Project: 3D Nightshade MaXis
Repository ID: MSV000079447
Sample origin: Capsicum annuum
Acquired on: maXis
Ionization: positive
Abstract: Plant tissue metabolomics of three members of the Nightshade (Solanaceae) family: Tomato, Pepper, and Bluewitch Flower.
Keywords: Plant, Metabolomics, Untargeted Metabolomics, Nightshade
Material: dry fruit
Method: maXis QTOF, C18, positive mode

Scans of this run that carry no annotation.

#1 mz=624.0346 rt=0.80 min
m/z;Height
393.9712;0.040
413.9774;0.026
415.9703;0.025
455.9879;0.035
475.9947;0.027
477.9896;0.059
540.0042;0.125
541.0085;0.026
558.0187;0.063
622.0287;1.000

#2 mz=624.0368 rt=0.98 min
m/z;Height
331.9523;0.028
393.9701;0.025
413.9745;0.036
455.9845;0.029
475.9922;0.031
477.9897;0.056
540.0053;0.148
558.0146;0.055
622.0286;1.000
624.0322;0.036

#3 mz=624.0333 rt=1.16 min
m/z;Height
331.9521;0.029
393.9685;0.035
455.9871;0.035
475.9937;0.028
477.9891;0.042
540.0049;0.128
541.0085;0.032
558.0157;0.038
622.0284;1.000
624.0358;0.026

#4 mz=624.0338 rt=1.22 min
m/z;Height
393.9706;0.027
413.9779;0.034
455.9856;0.042
475.9896;0.040
477.9885;0.066
540.0052;0.153
541.0067;0.023
558.0151;0.035
622.0286;1.000
624.0333;0.030

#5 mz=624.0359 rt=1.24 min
m/z;Height
351.9587;0.031
393.9730;0.038
413.9766;0.025
455.9843;0.029
475.9935;0.037
477.9876;0.053
540.0047;0.149
541.0094;0.027
558.0150;0.045
622.0302;1.000

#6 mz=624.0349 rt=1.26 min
m/z;Height
331.9537;0.021
393.9694;0.033
475.9916;0.033
477.9877;0.053
540.0045;0.134
558.0154;0.034
622.0290;1.000
624.0342;0.029

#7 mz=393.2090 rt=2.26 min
m/z;Height
149.0230;0.117
150.0277;0.062
393.2096;1.000

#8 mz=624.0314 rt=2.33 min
m/z;Height
331.9554;0.031
393.9689;0.041
455.9846;0.049
475.9935;0.025
477.9884;0.088
540.0049;0.196
541.0103;0.026
558.0143;0.066
622.0280;1.000
624.0338;0.031

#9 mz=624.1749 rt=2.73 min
m/z;Height
177.0542;0.095
331.9538;0.033
393.9698;0.047
455.9849;0.056
475.9936;0.050
477.9885;0.070
540.0045;0.141
541.0034;0.031
558.0142;0.068
622.0281;1.000

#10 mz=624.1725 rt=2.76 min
m/z;Height
177.0549;0.138
393.9702;0.043
413.9758;0.035
415.9716;0.030
455.9853;0.043
475.9920;0.034
477.9894;0.084
540.0049;0.170
558.0159;0.048
622.0290;1.000

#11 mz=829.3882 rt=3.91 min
m/z;Height
146.0616;0.151
250.1553;1.000
251.1570;0.117
293.1335;0.104
310.1894;0.168
338.1866;0.170
356.1979;0.089
363.0925;0.090
474.1913;0.099
829.3856;0.127

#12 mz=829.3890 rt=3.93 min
m/z;Height
137.0729;0.075
146.0605;0.060
250.1548;1.000
251.1572;0.188
293.1284;0.062
310.1905;0.127
356.2000;0.056
363.0868;0.117
365.1042;0.087
829.3851;0.085

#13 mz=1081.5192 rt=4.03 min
m/z;Height
111.0444;0.035
145.0284;0.089
177.0546;1.000
178.0577;0.154
179.0592;0.030
239.0907;0.030
243.1008;0.059
287.0920;0.026
305.1014;0.137
323.1102;0.029

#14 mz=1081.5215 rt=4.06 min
m/z;Height
111.0434;0.050
145.0296;0.177
149.0598;0.053
177.0553;1.000
178.0578;0.097
231.0634;0.049
243.0984;0.075
305.1025;0.178
306.1055;0.056
323.1103;0.090

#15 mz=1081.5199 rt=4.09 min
m/z;Height
129.0552;0.036
145.0295;0.076
149.0587;0.035
177.0546;1.000
178.0581;0.110
231.0641;0.055
243.1030;0.036
263.0607;0.037
305.1027;0.123
323.1116;0.041

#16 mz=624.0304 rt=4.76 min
m/z;Height
331.9526;0.036
351.9562;0.032
415.9728;0.035
455.9864;0.040
475.9933;0.039
477.9865;0.074
540.0065;0.135
558.0139;0.038
622.0286;1.000
624.0320;0.046

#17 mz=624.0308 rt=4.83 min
m/z;Height
331.9519;0.046
393.9690;0.036
413.9750;0.040
455.9907;0.035
475.9954;0.052
477.9903;0.053
540.0058;0.130
558.0158;0.052
622.0287;1.000
624.0376;0.038

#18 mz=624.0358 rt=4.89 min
m/z;Height
289.9437;0.036
393.9709;0.065
413.9795;0.042
415.9726;0.042
455.9844;0.033
477.9883;0.073
540.0051;0.172
541.0062;0.036
558.0187;0.056
622.0287;1.000

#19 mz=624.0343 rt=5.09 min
m/z;Height
331.9557;0.037
393.9707;0.024
413.9777;0.031
415.9734;0.024
455.9900;0.033
475.9926;0.037
477.9903;0.043
540.0068;0.139
558.0186;0.053
622.0287;1.000

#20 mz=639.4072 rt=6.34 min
m/z;Height
639.4069;1.000

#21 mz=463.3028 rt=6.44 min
m/z;Height
199.0955;0.026
463.3026;1.000

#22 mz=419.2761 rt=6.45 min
m/z;Height
293.1357;0.026
419.2767;1.000

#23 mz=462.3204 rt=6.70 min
m/z;Height
145.0291;0.208
149.0592;0.030
177.0552;1.000
178.0595;0.095
181.1204;0.029
208.1344;0.046
226.1439;0.040
268.2611;0.030
350.1581;0.052
402.2599;0.043

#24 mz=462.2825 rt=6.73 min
m/z;Height
145.0291;0.235
146.0322;0.064
177.0547;1.000
178.0587;0.147
181.1240;0.089
208.1355;0.088
226.1454;0.112
350.1524;0.051
402.2583;0.114
462.2819;0.586

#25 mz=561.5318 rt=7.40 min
m/z;Height
292.2607;1.000
293.2649;0.211
559.3790;0.047
559.4176;0.115

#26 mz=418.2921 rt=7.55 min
m/z;Height
306.1681;0.120
416.2787;0.055
418.2924;1.000

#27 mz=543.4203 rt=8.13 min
m/z;Height
139.0753;0.076
156.0658;0.070
167.0697;0.103
183.0659;0.190
185.0797;0.139
258.1340;0.144
370.2573;0.105
371.2573;0.070
482.3798;0.123
543.4216;1.000

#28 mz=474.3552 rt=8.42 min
m/z;Height
252.1272;0.040
362.2293;0.237
363.2317;0.068
471.3634;0.038
472.3619;0.035
474.3545;1.000

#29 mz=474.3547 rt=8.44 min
m/z;Height
362.2296;0.187
363.2332;0.029
474.3539;1.000

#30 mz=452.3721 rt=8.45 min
m/z;Height
136.1121;0.116
150.0916;0.061
155.1079;0.034
164.1075;0.068
182.1163;0.090
189.0157;0.079
210.1119;0.163
301.1411;0.184
413.2649;1.000
414.2683;0.180

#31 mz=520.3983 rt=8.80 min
m/z;Height
190.1225;0.092
191.1061;0.175
209.1167;0.090
232.1318;0.184
250.1443;1.000
251.1470;0.130
278.1369;0.340
296.1499;0.242
408.2741;0.175
520.3989;0.798

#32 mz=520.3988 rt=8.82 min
m/z;Height
190.1222;0.099
191.1065;0.152
209.1158;0.084
232.1347;0.109
250.1436;1.000
251.1478;0.169
278.1389;0.224
296.1495;0.187
408.2720;0.143
520.3978;0.627
